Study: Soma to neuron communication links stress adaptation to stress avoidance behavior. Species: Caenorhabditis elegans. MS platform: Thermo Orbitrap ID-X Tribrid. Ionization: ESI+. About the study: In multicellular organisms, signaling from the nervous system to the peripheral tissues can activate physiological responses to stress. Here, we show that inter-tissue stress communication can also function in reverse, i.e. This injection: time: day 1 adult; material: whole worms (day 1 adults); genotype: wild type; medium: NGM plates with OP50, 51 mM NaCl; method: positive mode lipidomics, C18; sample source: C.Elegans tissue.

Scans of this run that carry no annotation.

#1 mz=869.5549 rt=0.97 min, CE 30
869.5569 | 100
568.3688 | 8
486.2989 | 9
455.1653 | 17
454.1718 | 11
453.1651 | 10
410.7731 | 7
385.2730 | 14
284.1852 | 13
202.1074 | 20
184.0738 | 24
102.0912 | 28

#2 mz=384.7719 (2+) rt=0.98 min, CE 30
628.4138 | 4
586.3772 | 7
585.3741 | 23
485.2818 | 5
384.7718 | 100
335.2290 | 17
334.7274 | 43
314.7117 | 7
285.1844 | 5
284.6827 | 12
284.1864 | 6
234.1776 | 15
202.1072 | 8
193.1385 | 9
184.1696 | 7
184.1335 | 5
123.1166 | 14
102.0911 | 39

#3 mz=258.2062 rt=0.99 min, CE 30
258.2079 | 100
240.1955 | 70
223.1683 | 47
181.1590 | 59
154.1598 | 36
113.0591 | 38
62.0606 | 34

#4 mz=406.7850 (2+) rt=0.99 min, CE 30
629.4004 | 33
480.0412 | 23
406.7845 | 100
215.1526 | 30
188.2267 | 20
152.1269 | 18
123.1169 | 33
102.0906 | 43
101.1375 | 18
97.6854 | 19

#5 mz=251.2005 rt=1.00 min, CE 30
251.2024 | 100
207.2165 | 56
151.1120 | 71
137.1314 | 55
135.1175 | 69
123.1161 | 67
113.0958 | 68
109.1013 | 100
81.0697 | 72

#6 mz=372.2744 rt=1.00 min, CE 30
272.1761 | 100
232.1435 | 67
88.1120 | 54
85.0278 | 34
60.0810 | 36

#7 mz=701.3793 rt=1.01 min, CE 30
288.1792 | 6
287.1753 | 100
184.0743 | 9
133.0765 | 6

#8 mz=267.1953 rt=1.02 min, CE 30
249.1854 | 100
207.1744 | 63
169.0870 | 52
135.1162 | 38
123.0803 | 51
111.0804 | 46
109.1013 | 45
88.9647 | 37
73.0328 | 40

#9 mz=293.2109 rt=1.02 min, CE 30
293.2134 | 100
109.1027 | 45
96.9419 | 47
91.0906 | 51

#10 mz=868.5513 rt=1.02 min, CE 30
868.5495 | 100
567.3635 | 10
485.2863 | 15
455.1660 | 10
454.1719 | 61
453.1681 | 53
385.2712 | 13
302.1919 | 8
284.1858 | 20
202.1061 | 13
184.1701 | 22
184.0732 | 38
102.0914 | 11

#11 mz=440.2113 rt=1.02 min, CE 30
440.2112 | 100
262.1599 | 4
176.0916 | 8
145.9202 | 5
109.1008 | 5
88.1120 | 10
76.8736 | 4

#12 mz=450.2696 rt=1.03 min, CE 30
128.0479 | 24
113.0597 | 100
109.8517 | 23
74.0964 | 58

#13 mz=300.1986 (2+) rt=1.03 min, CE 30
459.2653 | 36
302.1961 | 21
300.1985 | 61
282.1160 | 12
250.6549 | 34
250.1541 | 100
245.1495 | 17
234.1771 | 11
230.1387 | 13
216.1225 | 54
202.1064 | 30
193.6403 | 20
193.1383 | 76
184.1338 | 11
159.0659 | 16
143.0937 | 83
123.1167 | 42
85.0648 | 20

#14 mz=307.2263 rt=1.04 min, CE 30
307.2260 | 100
144.9778 | 56

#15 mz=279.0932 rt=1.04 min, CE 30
279.0928 | 100
149.0235 | 32
113.0061 | 10
109.1011 | 11
88.1117 | 12

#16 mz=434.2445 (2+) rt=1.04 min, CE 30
417.2181 | 6
376.2600 | 22
334.7276 | 6
284.6827 | 3
282.1424 | 4
202.1080 | 4
147.0654 | 3
137.0868 | 8
136.0836 | 22
135.0803 | 31
129.0550 | 4
123.1173 | 4
121.0919 | 16
120.0886 | 68
119.0853 | 100
107.0854 | 4
102.0917 | 4

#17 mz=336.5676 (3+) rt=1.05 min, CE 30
822.0526 | 65
384.2766 | 51
301.2193 | 54
299.5945 | 45
171.1248 | 63
169.0857 | 57
149.1320 | 63
139.1124 | 52
138.9710 | 49
131.5698 | 47
123.1163 | 100
115.0756 | 80
112.1929 | 48
109.1014 | 59

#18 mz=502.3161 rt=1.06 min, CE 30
89.1072 | 100
88.1119 | 41
72.0807 | 64

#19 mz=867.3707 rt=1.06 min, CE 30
454.1735 | 6
453.1673 | 100
437.1937 | 8
184.0731 | 19

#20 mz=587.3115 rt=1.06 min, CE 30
587.3045 | 8
175.8732 | 5
173.1072 | 100
81.9803 | 5

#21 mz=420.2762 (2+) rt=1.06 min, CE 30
699.4048 | 9
584.3907 | 8
541.3467 | 30
485.2844 | 13
420.2778 | 38
377.2622 | 9
376.2600 | 71
341.2445 | 14
313.2158 | 38
312.7147 | 100
284.1857 | 12
217.1273 | 8
216.1229 | 55
212.1644 | 18
202.1076 | 40
159.0651 | 11
140.1435 | 11
123.1163 | 40

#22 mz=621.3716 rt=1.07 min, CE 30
621.3751 | 23
467.3451 | 15
310.9969 | 7
298.2009 | 25
255.3026 | 6
184.1697 | 100
181.1221 | 7
102.0917 | 9

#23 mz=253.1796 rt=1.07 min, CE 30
253.1811 | 72
235.1690 | 100
195.1342 | 45
193.1592 | 63
167.1078 | 34
149.1311 | 49
135.1167 | 38
121.8341 | 36
111.0800 | 37
109.1012 | 57

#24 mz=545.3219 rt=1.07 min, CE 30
131.1177 | 100

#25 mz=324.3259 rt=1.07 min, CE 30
324.3263 | 100
161.9987 | 5
104.1379 | 4
80.8781 | 5

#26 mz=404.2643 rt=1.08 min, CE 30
294.2695 | 70
235.1202 | 100
115.0755 | 79
88.1113 | 85
88.0756 | 85
69.9238 | 67

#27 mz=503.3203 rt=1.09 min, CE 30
89.1072 | 100
88.1119 | 59
72.0806 | 61

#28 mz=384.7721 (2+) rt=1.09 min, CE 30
585.3726 | 20
528.3256 | 6
384.7719 | 100
349.2776 | 9
338.5566 | 7
335.2301 | 19
334.7276 | 59
333.5439 | 6
314.7144 | 11
285.1848 | 12
284.6837 | 21
234.1781 | 18
126.0227 | 6
123.1168 | 18
109.0647 | 9
102.0910 | 42
97.0644 | 10
88.1121 | 20

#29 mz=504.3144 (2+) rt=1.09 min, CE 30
824.5238 | 25
585.3707 | 57
485.2877 | 20
454.8061 | 25
454.3026 | 50
375.7661 | 37
354.2546 | 22
353.7538 | 38
341.2422 | 48
335.2296 | 32
334.7272 | 100
312.7149 | 23
202.1071 | 34
184.1694 | 21
140.1432 | 55
123.1165 | 52
119.0853 | 20
113.0594 | 19

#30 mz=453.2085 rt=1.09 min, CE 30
381.1903 | 41
299.2036 | 100
298.1991 | 36
283.1153 | 63
220.8877 | 18

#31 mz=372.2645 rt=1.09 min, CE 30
372.2654 | 100
272.1774 | 31
232.1452 | 33
226.0460 | 30
88.1121 | 60
51.0714 | 24

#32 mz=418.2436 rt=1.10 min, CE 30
122.0956 | 3
121.0920 | 22
120.0887 | 88
119.0853 | 100

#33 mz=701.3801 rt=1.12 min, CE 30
437.1890 | 9
287.1753 | 100
252.6755 | 7
224.5659 | 7
184.0733 | 24

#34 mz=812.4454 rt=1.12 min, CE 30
437.1981 | 4
399.2462 | 4
398.2413 | 100
184.0736 | 12

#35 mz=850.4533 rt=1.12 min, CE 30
437.1933 | 100

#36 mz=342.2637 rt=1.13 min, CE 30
342.2610 | 100
172.1453 | 15
99.0808 | 18
97.9479 | 15
88.1118 | 31
57.0810 | 15
56.9128 | 15

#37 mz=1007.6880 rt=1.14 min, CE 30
1007.6870 | 100
706.5092 | 10
668.4501 | 15
624.4348 | 11
482.5576 | 6
467.3513 | 9
423.3227 | 11
385.2720 | 15
341.2444 | 21
285.1837 | 7
202.1084 | 10
184.1693 | 29
184.0722 | 7
166.1594 | 12
140.1431 | 12
111.9662 | 7

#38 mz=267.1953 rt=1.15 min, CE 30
267.1984 | 78
250.2176 | 70
249.1841 | 100
171.0056 | 69
170.8898 | 71
169.0853 | 99
125.0961 | 83
123.0816 | 66
113.0600 | 100
109.0647 | 80
95.0856 | 77
86.0785 | 65
83.0853 | 72

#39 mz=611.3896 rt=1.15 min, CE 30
611.3889 | 100
529.3114 | 28
460.0132 | 13
218.6630 | 12
90.8036 | 13

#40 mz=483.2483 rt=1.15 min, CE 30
329.9746 | 13
225.1116 | 62
202.5598 | 12
162.6605 | 16
143.4037 | 13
92.5505 | 13
69.0444 | 100

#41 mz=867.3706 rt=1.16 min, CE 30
454.1718 | 5
453.1671 | 100
437.1929 | 14
184.0736 | 11

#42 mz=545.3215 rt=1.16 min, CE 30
131.1176 | 100

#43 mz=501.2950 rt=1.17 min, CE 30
88.1119 | 100
87.0915 | 15

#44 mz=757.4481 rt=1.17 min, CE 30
757.4482 | 100
543.3300 | 26
437.1900 | 15
428.4642 | 7
298.2008 | 42
274.7005 | 6
260.1488 | 69
216.1232 | 33
184.0737 | 18
144.9929 | 7
123.1169 | 25
116.0439 | 7

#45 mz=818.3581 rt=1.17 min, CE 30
789.9717 | 6
606.3668 | 6
578.7731 | 7
471.6938 | 6
437.1937 | 9
354.1265 | 7
184.0737 | 17
174.0986 | 8
173.0961 | 14
119.0859 | 8
114.0629 | 10
113.0594 | 100

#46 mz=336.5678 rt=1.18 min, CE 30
312.7172 | 78
254.1330 | 94
253.1294 | 93
240.8567 | 97
203.1414 | 100
123.0812 | 93

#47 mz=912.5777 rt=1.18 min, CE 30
912.5775 | 100
668.4554 | 8
611.3920 | 10
529.3160 | 22
407.9088 | 7
385.2712 | 8
328.2134 | 18
285.1809 | 12
246.1332 | 36
195.0923 | 8
184.1700 | 40
184.0733 | 43
166.1593 | 13
123.1171 | 9
102.0913 | 10

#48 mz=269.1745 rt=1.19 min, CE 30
269.1777 | 53
251.2201 | 43
195.1361 | 40
193.1784 | 58
173.1160 | 45
155.1072 | 100
139.1116 | 51
135.1164 | 60
127.1114 | 84
123.1163 | 60
115.0756 | 42
109.1009 | 46
97.0645 | 42
83.0854 | 51
69.0698 | 74

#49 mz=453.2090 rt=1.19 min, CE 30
381.1888 | 58
283.1157 | 100
216.9611 | 24
87.0074 | 24

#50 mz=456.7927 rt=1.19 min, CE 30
456.7918 | 62
406.7484 | 31
334.7277 | 75
246.1324 | 59
234.1780 | 34
184.1690 | 34
123.9598 | 30
123.1168 | 72
119.0853 | 100
118.9139 | 27

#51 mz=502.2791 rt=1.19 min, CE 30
89.1072 | 5
88.1119 | 100
72.0806 | 4

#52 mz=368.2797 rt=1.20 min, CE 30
368.2805 | 100
94.3364 | 49
85.0282 | 83
50.5007 | 69
50.3103 | 59

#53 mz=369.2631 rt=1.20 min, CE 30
270.9922 | 100
263.6642 | 84
62.6142 | 56
52.5126 | 73

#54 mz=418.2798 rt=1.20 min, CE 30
121.0919 | 26
120.0886 | 89
119.0853 | 100

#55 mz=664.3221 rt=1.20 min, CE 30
658.1468 | 30
496.2712 | 46
495.2620 | 43
340.7962 | 27
184.0732 | 74
170.0560 | 50
103.0277 | 25
81.0699 | 100
79.0541 | 27

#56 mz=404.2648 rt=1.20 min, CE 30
331.1315 | 100
102.3810 | 36
56.8513 | 36

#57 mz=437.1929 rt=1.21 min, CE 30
437.1930 | 100
303.1198 | 1

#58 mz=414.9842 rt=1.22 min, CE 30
119.0854 | 100

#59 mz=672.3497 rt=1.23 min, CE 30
534.1052 | 5
184.0732 | 100
175.0665 | 5
91.0503 | 5
86.0963 | 9

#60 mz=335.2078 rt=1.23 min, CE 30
181.1235 | 100
79.2477 | 64

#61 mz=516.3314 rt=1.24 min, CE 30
102.1275 | 100

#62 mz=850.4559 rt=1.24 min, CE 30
437.1932 | 100

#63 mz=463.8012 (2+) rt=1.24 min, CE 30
463.8011 | 100
413.7573 | 17
357.2380 | 11
356.7404 | 29
313.2055 | 13
306.6991 | 15
216.1231 | 45
136.0837 | 13
135.0805 | 25
130.1667 | 12
123.1171 | 26
121.0921 | 16
120.0885 | 72
119.0854 | 76
108.4127 | 10
102.0913 | 30

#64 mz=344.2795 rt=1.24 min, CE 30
344.2792 | 70
285.2067 | 29
88.1116 | 18
85.0283 | 100
81.0348 | 22

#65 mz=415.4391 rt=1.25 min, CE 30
120.0887 | 5
119.0854 | 100

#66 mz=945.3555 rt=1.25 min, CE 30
793.4101 | 25
514.8412 | 21
510.5478 | 21
471.1278 | 39
308.2172 | 22
184.0735 | 100
160.1510 | 20

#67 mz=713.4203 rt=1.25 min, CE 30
713.4283 | 38
704.3618 | 7
499.3007 | 18
437.1934 | 7
298.2014 | 36
216.1224 | 100
184.0738 | 40
159.0661 | 9
123.1172 | 18

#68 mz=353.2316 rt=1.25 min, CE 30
181.4558 | 100
179.3329 | 72
139.1116 | 80
112.3586 | 97
109.1015 | 94
88.3711 | 81
77.8020 | 75
53.7691 | 75
51.3869 | 76

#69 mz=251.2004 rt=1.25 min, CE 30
251.2016 | 54
159.1173 | 48
153.1276 | 40
121.1005 | 44
118.0853 | 42
109.1015 | 43
93.9538 | 33
82.0732 | 51
81.0699 | 100

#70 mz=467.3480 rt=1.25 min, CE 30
386.2725 | 100
154.9961 | 37
147.0373 | 39
88.1116 | 41

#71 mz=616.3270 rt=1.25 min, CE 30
535.3952 | 35
503.3884 | 35
348.4135 | 36
202.1221 | 100
192.8185 | 39
184.0733 | 63
107.0111 | 39

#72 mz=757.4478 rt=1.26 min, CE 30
757.4423 | 27
544.3347 | 37
437.1903 | 31
298.2026 | 47
261.1523 | 48
260.1495 | 100
216.1230 | 50
184.0736 | 72
157.8823 | 18
144.8507 | 19
123.1170 | 28
95.9413 | 21

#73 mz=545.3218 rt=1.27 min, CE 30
131.1176 | 100
119.0853 | 3

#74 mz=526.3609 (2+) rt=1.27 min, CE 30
869.5577 | 18
868.5520 | 44
668.4490 | 4
585.3741 | 11
567.3629 | 4
526.3602 | 100
485.2855 | 9
467.3493 | 5
385.2699 | 9
376.2675 | 7
375.7664 | 21
334.7272 | 9
302.1946 | 4
284.1842 | 9
202.1073 | 9
184.1690 | 6
128.1070 | 5
123.1166 | 15
